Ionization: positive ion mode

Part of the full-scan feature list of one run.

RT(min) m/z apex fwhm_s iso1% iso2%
12.09 627.455 4.7e1 4 - -
12.10 243.883 9.3e1 27 - -
12.10 703.293 6.5e1 14 - -
12.10 536.242 5.4e1 11 - -
12.11 641.440 1.1e2 16 - -
12.11 483.261 7.2e1 3 - -
12.11 571.472 4.4e1 21 - -
12.12 686.291 5.0e1 5 - -
12.12 512.230 5.0e1 6 48 -
12.12 142.991 4.6e1 10 - -
12.12 141.980 4.0e1 5 - -
12.13 595.392 4.3e1 5 - -
12.13 867.396 4.1e1 11 - -
12.13 245.880 4.1e1 7 - -
12.13 147.934 1.1e2 82 - -
12.13 522.247 8.9e1 31 - -
12.13 642.437 5.1e1 11 60 -
12.14 676.235 9.8e1 12 - -
12.14 349.133 5.4e1 6 - -
12.14 616.420 4.7e1 11 - -
12.14 677.223 4.5e1 5 - -
12.14 717.251 4.1e1 5 - -
12.15 703.272 8.5e1 16 33 -
12.15 483.257 7.5e1 17 - -
12.16 687.270 6.9e1 3 - -
12.16 692.233 4.5e1 4 - -
12.17 689.244 1.3e2 12 - -
12.17 669.265 6.2e1 19 50 -
12.17 522.748 5.1e1 6 - -
12.18 427.204 8.7e1 16 - -
12.18 723.237 7.2e1 6 - -
12.18 705.255 6.8e1 3 - -
12.18 186.980 6.7e1 6 - -
12.18 660.224 6.4e1 5 - -
12.18 571.470 5.4e1 5 - -
12.18 639.271 5.1e1 8 - -
12.18 708.232 4.2e1 6 - -
12.19 428.204 4.8e1 17 46 -
12.20 691.224 8.6e1 9 - -
12.20 454.292 7.3e1 11 25 -
